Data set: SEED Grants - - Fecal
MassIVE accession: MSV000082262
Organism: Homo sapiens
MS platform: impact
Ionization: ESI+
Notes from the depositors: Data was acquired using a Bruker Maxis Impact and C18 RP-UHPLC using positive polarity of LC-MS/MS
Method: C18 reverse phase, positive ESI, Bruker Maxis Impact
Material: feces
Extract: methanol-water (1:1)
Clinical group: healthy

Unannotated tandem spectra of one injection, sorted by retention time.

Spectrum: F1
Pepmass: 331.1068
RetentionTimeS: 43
mz_values: [149.0601,105.0343,157.0842,207.0544,189.0444,205.0383,150.0630,215.0593,209.0695,287.1157]
intensity_values: [1000,270,253,114,102,89,77,77,76,72]

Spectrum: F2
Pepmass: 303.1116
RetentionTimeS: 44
mz_values: [205.0379,187.0277,157.0837,102.0921,169.0178,303.1146,145.0177,133.0180,215.0586,123.1158]
intensity_values: [1000,982,667,414,340,206,202,174,163,162]

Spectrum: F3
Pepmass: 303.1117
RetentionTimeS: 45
mz_values: [205.0388,187.0280,102.0917,157.0840,123.1175,169.0191,207.0522,215.0561,189.0427,84.0818]
intensity_values: [1000,769,579,476,333,290,185,178,175,152]

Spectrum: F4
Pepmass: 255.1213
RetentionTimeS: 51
mz_values: [234.9516,189.0439,207.0551,120.0818,252.9620,174.9846,255.1210,141.0206,171.0346,227.0184]
intensity_values: [1000,592,444,288,270,222,216,204,200,168]

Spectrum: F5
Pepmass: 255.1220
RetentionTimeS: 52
mz_values: [234.9517,252.9609,189.0436,207.0550,171.0343,120.0823,216.9420,174.9843,165.0522,153.0238]
intensity_values: [1000,354,320,304,264,203,175,170,139,137]

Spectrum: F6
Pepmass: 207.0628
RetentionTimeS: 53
mz_values: [118.0650,174.9866,146.0600,143.0725,132.0819,144.0822,130.0669,184.9687,117.0568,97.0659]
intensity_values: [1000,905,726,479,421,310,265,248,214,210]

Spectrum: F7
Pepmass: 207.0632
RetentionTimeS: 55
mz_values: [118.0661,146.0614,143.0734,174.9853,144.0804,132.0817,117.0586,142.0654,115.0550,130.0650]
intensity_values: [1000,730,637,584,494,433,368,309,306,243]

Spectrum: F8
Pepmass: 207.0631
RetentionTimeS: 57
mz_values: [118.0656,146.0609,143.0736,144.0805,174.9850,132.0824,130.0655,170.0595,142.0659,115.0551]
intensity_values: [1000,859,641,591,578,346,299,252,235,198]

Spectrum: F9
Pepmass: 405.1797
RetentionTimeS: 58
mz_values: [217.0751,245.0701,199.0646,263.0805,235.0858,227.0596,181.0540,218.0791,246.0741,341.1643]
intensity_values: [1000,666,396,300,299,87,85,74,74,43]

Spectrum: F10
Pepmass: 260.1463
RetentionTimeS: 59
mz_values: [171.0861,180.0913,217.0750,199.0647,118.0473,144.0621,162.0813,127.0522,125.0958,235.0852]
intensity_values: [1000,498,453,245,214,165,134,121,94,79]

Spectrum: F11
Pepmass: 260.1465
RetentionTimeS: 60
mz_values: [171.0865,180.0918,217.0753,199.0652,118.0472,144.0628,127.0528,162.0822,125.0966,235.0860]
intensity_values: [1000,518,495,255,185,150,142,123,92,87]

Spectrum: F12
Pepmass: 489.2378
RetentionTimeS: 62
mz_values: [329.1277,311.1175,205.0388,217.0749,330.1299,187.0284,199.0642,235.0869,312.1211,223.0498]
intensity_values: [1000,383,260,204,161,136,85,75,73,66]

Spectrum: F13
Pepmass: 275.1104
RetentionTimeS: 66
mz_values: [234.9513,275.1111,252.9628,235.9533,216.9430,259.1144,217.0736,198.9314,217.1043,231.0821]
intensity_values: [1000,522,303,167,163,156,108,86,79,79]

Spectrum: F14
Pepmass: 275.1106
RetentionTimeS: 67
mz_values: [234.9523,275.1109,252.9630,216.9416,259.1165,235.9523,217.1061,217.0749,215.0628,198.9313]
intensity_values: [1000,445,278,135,131,86,82,82,76,75]

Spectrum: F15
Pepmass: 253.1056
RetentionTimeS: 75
mz_values: [234.9518,203.0610,185.0497,229.0401,216.9400,247.0490,211.0269,174.9872,221.0686,165.0215]
intensity_values: [1000,275,208,164,160,149,105,101,98,90]

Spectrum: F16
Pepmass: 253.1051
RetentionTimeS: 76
mz_values: [234.9515,203.0591,185.0489,229.0371,216.9409,211.0253,247.0490,198.9311,174.9861,167.0389]
intensity_values: [1000,367,245,170,162,153,140,135,131,116]

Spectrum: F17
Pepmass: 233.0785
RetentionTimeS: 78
mz_values: [216.9421,215.0237,203.0588,105.0371,197.0102,198.9306,175.0262,229.0372,185.0499,213.0441]
intensity_values: [1000,748,505,502,408,381,339,337,327,324]

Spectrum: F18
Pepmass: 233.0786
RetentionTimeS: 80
mz_values: [216.9405,105.0352,215.0244,203.0595,198.9330,197.0112,109.0663,179.0025,185.0493,157.0185]
intensity_values: [1000,904,804,645,530,494,449,428,425,416]

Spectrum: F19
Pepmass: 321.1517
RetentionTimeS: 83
mz_values: [303.1427,321.1509,304.1490,319.1378,139.0396,105.0366,130.0894,304.0093,197.0131,245.0696]
intensity_values: [1000,403,151,91,59,54,51,42,41,41]

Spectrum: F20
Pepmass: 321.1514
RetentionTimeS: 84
mz_values: [303.1408,321.1515,319.1381,304.1451,257.0703,139.0383,215.0250]
intensity_values: [1000,342,135,96,75,71,47]

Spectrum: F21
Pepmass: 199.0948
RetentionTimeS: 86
mz_values: [174.9834,176.9816,156.9740,158.9709,138.9625,194.9922,105.0431,91.0548,175.9760,197.0092]
intensity_values: [1000,938,264,262,191,183,144,134,121,117]

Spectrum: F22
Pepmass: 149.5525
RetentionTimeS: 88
mz_values: [105.0364,143.0379,95.0501,77.0404,98.9781,125.0262,115.0078,116.9875,127.0081,145.0175]
intensity_values: [1000,635,372,245,157,152,150,144,119,102]

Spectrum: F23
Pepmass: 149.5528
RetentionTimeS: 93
mz_values: [105.0353,143.0398,95.0498,77.0406,98.9730,125.0269,133.0173,144.0421,141.0217,145.0203]
intensity_values: [1000,896,399,200,148,145,143,142,106,92]

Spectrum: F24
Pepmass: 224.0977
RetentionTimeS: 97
mz_values: [162.0554,174.9850,184.9707,215.0603,144.0455,156.9754,210.0438,197.0501,134.0607,192.0342]
intensity_values: [1000,496,462,244,242,217,210,201,189,172]

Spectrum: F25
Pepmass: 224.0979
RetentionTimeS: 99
mz_values: [162.0553,174.9844,184.9689,215.0593,144.0451,197.0491,220.0286,192.0338,210.0434,201.0427]
intensity_values: [1000,392,336,277,241,214,176,169,142,135]

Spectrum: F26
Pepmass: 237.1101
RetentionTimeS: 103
mz_values: [234.9521,162.0563,197.0491,216.9446,198.9310,215.0611,217.0398,169.0519,171.0347,233.0733]
intensity_values: [1000,188,147,118,115,100,99,83,79,60]

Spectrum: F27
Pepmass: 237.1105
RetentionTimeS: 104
mz_values: [234.9518,216.9404,198.9303,105.0357,162.0547,174.9882,237.1109,185.0495,215.0249,197.0456]
intensity_values: [1000,197,191,183,128,122,115,111,100,95]

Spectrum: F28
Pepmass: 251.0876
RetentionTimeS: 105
mz_values: [234.9518,216.9413,162.0567,235.9523,197.0137,198.9297,201.0423,84.9602,98.9770,197.0460]
intensity_values: [1000,131,102,82,80,78,69,65,62,55]

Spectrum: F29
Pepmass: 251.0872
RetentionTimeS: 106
mz_values: [234.9526,216.9408,198.9308,84.9614,105.0357,174.9850,141.0546,197.0121,162.0570,169.0525]
intensity_values: [1000,197,170,75,75,71,55,51,49,48]

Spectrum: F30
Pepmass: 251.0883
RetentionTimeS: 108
mz_values: [234.9517,198.9293,216.9404,215.0216,151.0423,169.0486,215.0605,217.0398,141.0568,179.0057]
intensity_values: [1000,137,131,78,73,62,50,49,40,40]

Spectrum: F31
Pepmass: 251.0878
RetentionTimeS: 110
mz_values: [234.9524,216.9398,198.9323,215.0231,217.0411,235.9505,105.0321,165.0190,197.0184,199.0266]
intensity_values: [1000,115,107,77,67,59,58,50,46,45]

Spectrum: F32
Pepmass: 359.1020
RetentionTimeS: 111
mz_values: [217.0388,235.0492,199.0274,163.0765,105.0343,181.0194,259.0486,236.0525,181.0505,340.9919]
intensity_values: [1000,716,393,262,205,120,110,85,68,64]

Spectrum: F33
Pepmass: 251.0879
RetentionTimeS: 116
mz_values: [234.9523,216.9399,151.0403,215.0244,199.0297,198.9342,217.0402,84.9609,235.9501,184.0060]
intensity_values: [1000,201,93,78,71,61,58,55,52,51]

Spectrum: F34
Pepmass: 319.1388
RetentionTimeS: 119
mz_values: [319.1375,303.1431,261.1308,277.1320,217.0385,235.0524,199.0272,259.1213,231.0774,161.0662]
intensity_values: [1000,267,266,237,174,141,86,84,66,59]

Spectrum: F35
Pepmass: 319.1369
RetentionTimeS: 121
mz_values: [319.1371,261.1300,303.1414,277.1319,235.0499,217.0388,259.1204,150.0615,149.0598,302.1238]
intensity_values: [1000,240,228,148,88,87,77,71,70,70]

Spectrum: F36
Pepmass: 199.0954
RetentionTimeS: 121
mz_values: [174.9823,176.9805,194.9911,158.9721,156.9732,153.0227,84.9611,95.0507,187.0291,138.9638]
intensity_values: [1000,622,314,247,241,202,173,164,142,125]

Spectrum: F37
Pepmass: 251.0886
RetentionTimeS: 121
mz_values: [234.9521,216.9416,198.9304,217.0394,215.0247,197.0108,163.0313,200.9454,203.0600,167.0720]
intensity_values: [1000,228,156,80,70,66,60,53,52,50]

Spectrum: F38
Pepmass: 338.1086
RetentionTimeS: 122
mz_values: [338.1079,294.9130,312.9301,215.0229,217.0371,308.9021,235.0480,137.0596,105.0341,233.0683]
intensity_values: [1000,643,477,460,446,260,254,242,216,203]

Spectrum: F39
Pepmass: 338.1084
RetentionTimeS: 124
mz_values: [338.1084,294.9180,217.0385,312.9301,235.0502,221.0741,137.0593,174.9855,201.0499,217.0766]
intensity_values: [1000,441,415,373,311,267,264,183,161,158]

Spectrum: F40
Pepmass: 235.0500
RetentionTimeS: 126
mz_values: [216.9434,198.9293,125.0222,153.0546,219.1492,183.0670,179.0234,168.0423,235.0526,128.9872]
intensity_values: [1000,747,461,445,424,413,405,395,390,355]

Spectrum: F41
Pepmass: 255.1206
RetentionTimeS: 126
mz_values: [234.9516,252.9599,216.9402,198.9294,235.9534,255.1205,105.0342,215.0210,236.9466,203.0579]
intensity_values: [1000,205,197,125,111,105,101,84,77,74]

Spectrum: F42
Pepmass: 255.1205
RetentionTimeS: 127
mz_values: [234.9514,252.9603,198.9306,216.9395,235.9504,105.0338,236.9501,174.9835,215.0224,235.0521]
intensity_values: [1000,372,144,126,102,90,86,71,59,53]

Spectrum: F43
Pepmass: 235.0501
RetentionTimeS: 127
mz_values: [216.9397,198.9325,110.9754,125.0254,197.0150,168.0433,169.0510,161.0108,191.0229,105.0348]
intensity_values: [1000,729,671,560,535,523,499,489,483,465]

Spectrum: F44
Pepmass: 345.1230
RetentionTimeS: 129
mz_values: [185.0811,153.0553,217.0380,105.0339,235.0496,154.0627,163.0759,199.0285,221.0706,203.0594]
intensity_values: [1000,895,509,476,405,376,346,237,234,224]

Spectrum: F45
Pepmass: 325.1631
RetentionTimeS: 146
mz_values: [323.1472,291.0393,325.1632,273.0297,305.1425,265.0329,307.0428,289.0341,307.1514,276.0173]
intensity_values: [1000,649,482,224,148,143,128,111,100,80]

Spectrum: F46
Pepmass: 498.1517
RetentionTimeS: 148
mz_values: [185.0817,153.0558,251.1261,186.0857,209.0813,403.0919,259.0659,268.0722,170.0576,154.0619]
intensity_values: [1000,203,161,104,87,77,73,70,67,65]

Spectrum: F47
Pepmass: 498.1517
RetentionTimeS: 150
mz_values: [185.0819,153.0553,251.1266,186.0851,403.0927,259.0669,209.0815,268.0720,170.0579,154.0621]
intensity_values: [1000,202,114,94,89,84,78,73,73,71]

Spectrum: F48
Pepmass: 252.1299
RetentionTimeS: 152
mz_values: [252.1282,219.1501,234.9519,237.1609,191.1555,234.1498,108.0710,216.1418,116.1077,102.0926]
intensity_values: [1000,813,721,525,516,281,255,200,141,133]

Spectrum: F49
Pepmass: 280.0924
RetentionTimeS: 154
mz_values: [124.0879,204.0448,108.0454,156.0126,92.0509,213.1146,186.0346,125.0906,122.0723,205.0469]
intensity_values: [1000,652,564,486,319,188,159,88,86,72]

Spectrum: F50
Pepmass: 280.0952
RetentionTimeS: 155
mz_values: [124.0879,108.0455,204.0450,156.0126,92.0507,213.1147,186.0344,125.0902,122.0723,110.0609]
intensity_values: [1000,621,583,465,375,203,142,94,78,58]

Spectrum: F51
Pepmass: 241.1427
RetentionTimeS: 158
mz_values: [241.1420,126.0566,217.0762,199.0651,105.0717,181.0538,121.0657,99.0453,135.0821,171.0336]
intensity_values: [1000,869,596,227,153,134,131,124,124,110]

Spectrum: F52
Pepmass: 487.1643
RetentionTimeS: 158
mz_values: [301.0744,209.0793,302.0769,210.0830,303.0724]
intensity_values: [1000,396,169,47,45]

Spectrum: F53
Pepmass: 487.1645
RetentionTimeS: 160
mz_values: [301.0745,209.0796,302.0773,210.0829,303.0726,241.1423]
intensity_values: [1000,425,161,46,45,43]

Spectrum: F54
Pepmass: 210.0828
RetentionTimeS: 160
mz_values: [151.0636,208.1345,164.0721,174.9861,152.0686,105.0349,156.9771,84.9601]
intensity_values: [1000,542,134,117,115,53,45,42]

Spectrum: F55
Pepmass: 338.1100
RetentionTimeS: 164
mz_values: [338.1109,136.0766,130.0880,336.1805,294.9168,110.0620,322.2463,336.2187,319.1664,227.0585]
intensity_values: [1000,422,341,318,310,307,294,292,261,255]

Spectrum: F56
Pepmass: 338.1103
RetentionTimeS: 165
mz_values: [338.1123,130.0877,110.0616,114.0919,322.2507,294.9167,320.1854,312.9335,336.1783,321.1846]
intensity_values: [1000,703,503,466,441,357,330,327,327,323]

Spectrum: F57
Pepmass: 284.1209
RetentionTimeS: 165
mz_values: [265.1440,247.1452,177.1396,266.1477,172.0619,191.1561,144.0667,284.1215,219.1511,282.1399]
intensity_values: [1000,280,271,209,171,147,100,99,82,80]

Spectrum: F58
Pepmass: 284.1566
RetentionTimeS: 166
mz_values: [265.1427,284.1554,266.1464,172.0611,282.1407,144.0665,233.0722,247.1358,177.1398]
intensity_values: [1000,306,197,195,85,68,51,49,41]

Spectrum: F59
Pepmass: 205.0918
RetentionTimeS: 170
mz_values: [163.0290,181.0404,139.0530,100.9936,145.0187,183.0796,119.0027,161.0653,189.0444,126.0459]
intensity_values: [1000,823,559,482,468,460,453,400,373,282]

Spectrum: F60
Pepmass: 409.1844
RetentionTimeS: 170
mz_values: [407.1907,349.1859,409.1893]
intensity_values: [1000,271,114]

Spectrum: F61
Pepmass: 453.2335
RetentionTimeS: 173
mz_values: [453.2336,435.2223,451.2178,436.2267,225.1118,239.1266,251.1273,391.1960]
intensity_values: [1000,776,559,153,89,67,66,35]

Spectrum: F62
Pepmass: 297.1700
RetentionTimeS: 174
mz_values: [297.1696,261.1609,279.1664,295.1534,233.1697,295.1185,231.0557,179.1163,295.0721,280.1707]
intensity_values: [1000,117,102,84,69,59,30,28,24,24]

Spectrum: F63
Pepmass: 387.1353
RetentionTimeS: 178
mz_values: [231.0558,249.0663,213.0451,195.0343,232.0592,250.0699,387.1362,385.2237]
intensity_values: [1000,888,412,91,75,66,53,44]

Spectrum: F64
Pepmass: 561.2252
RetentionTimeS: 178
mz_values: [387.1355,249.0664,231.0557,388.1392,213.0454,250.0694,405.1464]
intensity_values: [1000,685,393,188,108,56,53]

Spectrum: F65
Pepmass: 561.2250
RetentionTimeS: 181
mz_values: [387.1354,249.0665,231.0559,388.1388,213.0447,250.0694,337.1075,277.1060,389.1461,405.1456]
intensity_values: [1000,912,549,172,145,72,70,48,48,46]

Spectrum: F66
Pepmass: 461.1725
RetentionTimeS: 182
mz_values: [225.1106,283.0976,305.0925,249.0689,235.0880,277.1057,231.0549,216.1242,257.1367,251.1275]
intensity_values: [1000,581,407,388,290,258,246,246,222,215]

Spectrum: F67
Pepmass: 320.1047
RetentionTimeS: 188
mz_values: [164.0723,159.0903,167.0702,98.9774,136.0767,188.0712,305.1389,124.0799,123.0823,265.1447]
intensity_values: [1000,886,625,618,510,440,408,385,371,365]

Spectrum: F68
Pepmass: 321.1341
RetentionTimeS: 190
mz_values: [164.0720,321.1348,136.0779,124.0769,182.0829,305.1367,319.1606,261.1050,146.0991,304.1945]
intensity_values: [1000,536,395,197,197,175,108,105,98,93]

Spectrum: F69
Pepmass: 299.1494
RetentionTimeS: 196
mz_values: [297.1698,181.0505,247.0885,229.0778,299.1485,153.0564,95.0507,231.0906,279.2097,217.0756]
intensity_values: [1000,348,250,153,141,129,126,122,119,111]

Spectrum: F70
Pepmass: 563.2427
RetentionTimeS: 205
mz_values: [319.1099,301.0994,263.0831,245.0722,320.1133,267.1590,563.2433,302.1030,227.0616]
intensity_values: [1000,420,231,152,134,77,74,56,45]

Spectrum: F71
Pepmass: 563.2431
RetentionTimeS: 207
mz_values: [319.1098,301.0991,263.0828,245.0728,320.1127,307.1546,267.1596,285.1334,302.1018,321.1345]
intensity_values: [1000,378,240,156,141,100,74,59,58,57]

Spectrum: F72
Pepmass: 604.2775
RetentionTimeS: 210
mz_values: [415.1685,263.0831,245.0725,416.1719,227.0617,264.0864,433.1786,417.1729]
intensity_values: [1000,540,294,194,85,52,45,43]

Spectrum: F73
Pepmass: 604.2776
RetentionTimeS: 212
mz_values: [415.1685,263.0832,245.0725,416.1721,227.0618,264.0865,433.1788,417.1732]
intensity_values: [1000,544,310,198,93,53,45,42]

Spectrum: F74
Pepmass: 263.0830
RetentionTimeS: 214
mz_values: [121.1033,149.0989,246.1862,161.0642,125.0626,176.0858,225.0092,93.0703,105.0714,81.0714]
intensity_values: [1000,962,926,906,853,842,784,674,670,635]

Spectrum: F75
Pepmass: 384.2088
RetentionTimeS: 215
mz_values: [384.2094,381.7014,382.2002,89.0619,133.0880,381.1999,107.0509,249.1051,207.0564,251.0821]
intensity_values: [1000,274,175,157,141,128,128,113,89,88]

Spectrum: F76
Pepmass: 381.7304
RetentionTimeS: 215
mz_values: [89.0620,107.0509,379.2122,379.1779,251.0840,277.0993,359.1879,177.1143,133.0871,207.0560]
intensity_values: [1000,939,867,733,720,696,582,561,555,526]

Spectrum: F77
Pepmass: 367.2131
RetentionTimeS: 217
mz_values: [367.2129,365.1978,365.1600,349.2034,301.0981,347.1917,257.1099,283.0880,124.0766,251.1289]
intensity_values: [1000,501,133,88,63,63,57,52,40,35]

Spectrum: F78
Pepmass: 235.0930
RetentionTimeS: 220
mz_values: [233.0811,215.0249,197.0165,105.0356,179.0048,95.0508,150.9865,149.0610,135.0808,160.9933]
intensity_values: [1000,269,179,149,85,67,66,47,47,46]

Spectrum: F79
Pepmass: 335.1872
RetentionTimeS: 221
mz_values: [230.0735,105.0355,215.0256,285.0683,197.0152,267.0578,179.0043,163.0301,149.0620,207.0569]
intensity_values: [1000,837,558,481,405,371,235,201,185,151]

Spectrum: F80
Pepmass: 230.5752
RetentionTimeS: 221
mz_values: [105.0362,215.0260,197.0153,149.0624,179.0047,160.9939,95.0509,106.0396,77.0409,216.0290]
intensity_values: [1000,863,646,443,392,196,126,101,94,73]

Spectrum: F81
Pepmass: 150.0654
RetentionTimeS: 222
mz_values: [105.0368,95.0513,77.0409,106.0402]
intensity_values: [1000,291,220,102]

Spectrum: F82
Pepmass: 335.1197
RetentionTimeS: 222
mz_values: [230.0737,105.0358,215.0258,285.0686,197.0153,267.0578,179.0045,163.0305,149.0623,207.0571]
intensity_values: [1000,822,532,483,390,358,248,202,185,155]

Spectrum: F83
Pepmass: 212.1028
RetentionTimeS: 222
mz_values: [105.0359,149.0622,106.0393,95.0512,77.0411,150.0656]
intensity_values: [1000,495,108,95,70,68]

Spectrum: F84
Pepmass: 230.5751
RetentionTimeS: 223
mz_values: [105.0361,215.0260,197.0152,149.0623,179.0044,160.9941,95.0512,77.0407,106.0396,216.0295]
intensity_values: [1000,852,635,438,389,185,104,89,87,77]

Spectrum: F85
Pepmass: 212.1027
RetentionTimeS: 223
mz_values: [105.0359,149.0622,106.0393,95.0513,77.0410,150.0656]
intensity_values: [1000,497,108,88,73,65]

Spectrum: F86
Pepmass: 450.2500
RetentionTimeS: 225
mz_values: [450.2501,447.2409,447.7417,133.0881,448.2425,89.0610,177.1152,233.0801,301.0999,251.0826]
intensity_values: [1000,295,191,117,82,77,71,64,64,43]

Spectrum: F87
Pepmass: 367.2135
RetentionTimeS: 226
mz_values: [367.2136,365.1985,349.2034,251.1288,350.2051,247.0888,301.0984,293.1401,291.1599,249.1493]
intensity_values: [1000,312,245,199,43,42,35,30,27,23]

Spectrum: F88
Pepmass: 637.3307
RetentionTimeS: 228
mz_values: [344.1773,637.3313,343.1696,345.1804,469.2628,512.2454,470.2663,513.2477]
intensity_values: [1000,452,386,211,201,144,73,42]

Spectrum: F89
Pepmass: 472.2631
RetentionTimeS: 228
mz_values: [472.2639,469.2576,469.7563,133.0879,265.1445,470.2641,233.0807,345.1861,89.0617,177.1147]
intensity_values: [1000,275,148,110,107,96,88,76,71,65]

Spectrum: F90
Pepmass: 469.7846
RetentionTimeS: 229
mz_values: [467.2672,133.0879,345.1853,468.2660,89.0618,177.1144,447.0997,267.1245,261.1082,267.1613]
intensity_values: [1000,421,376,308,246,239,231,176,165,161]

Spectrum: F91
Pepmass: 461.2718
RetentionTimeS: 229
mz_values: [233.0816,251.1652,133.0885,249.1508,89.0622,261.1064,180.1040,243.0956,459.2647,301.1006]
intensity_values: [1000,378,356,278,258,210,164,162,157,156]

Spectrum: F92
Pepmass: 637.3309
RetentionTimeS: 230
mz_values: [344.1776,637.3308,343.1701,345.1806,469.2631,512.2455,470.2668,633.8484,513.2481]
intensity_values: [1000,437,372,212,210,142,75,48,46]

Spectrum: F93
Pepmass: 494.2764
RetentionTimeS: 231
mz_values: [494.2773,491.2679,491.7726,133.0883,267.1607,89.0624,492.2718,177.1145,265.1433,249.1490]
intensity_values: [1000,193,101,85,80,65,55,47,31,29]

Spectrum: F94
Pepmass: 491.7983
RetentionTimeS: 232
mz_values: [267.1599,133.0880,489.2705,89.0625,474.3625,303.1440,177.1152,265.1450,233.0805,249.1483]
intensity_values: [1000,810,657,595,528,468,436,405,353,325]

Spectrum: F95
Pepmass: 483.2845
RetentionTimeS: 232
mz_values: [359.2016,357.1853,481.2492,481.2805,360.2036,358.1897,133.0886,89.0620,126.0937,180.1043]
intensity_values: [1000,416,268,249,198,136,109,77,72,68]

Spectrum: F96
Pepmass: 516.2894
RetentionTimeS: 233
mz_values: [516.2910,513.2821,513.7829,133.0880,305.1411,514.2862,177.1151,89.0623,277.1070,166.0925]
intensity_values: [1000,125,77,65,51,44,37,37,29,29]

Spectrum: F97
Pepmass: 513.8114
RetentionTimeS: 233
mz_values: [133.0880,89.0618,177.1147,305.1412,233.0815,144.0796,357.1842,277.1029,511.2848,303.1241]
intensity_values: [1000,749,547,520,359,357,308,307,237,228]

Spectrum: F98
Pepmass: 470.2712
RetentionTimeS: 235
mz_values: [345.1859,470.2713,346.1893,467.2665,166.0886,126.0934,344.1771,468.2706,156.0793]
intensity_values: [1000,476,213,111,60,49,48,48,45]

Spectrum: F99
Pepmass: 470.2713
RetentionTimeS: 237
mz_values: [345.1859,470.2722,467.2669,346.1879,277.0998,259.0893,468.2682,166.0885,468.3107,156.0797]
intensity_values: [1000,416,346,237,175,124,119,92,82,73]

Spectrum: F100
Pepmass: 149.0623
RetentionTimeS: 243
mz_values: [105.0365,95.0518,77.0409,149.0602,106.0402,96.0534]
intensity_values: [1000,367,175,148,79,51]
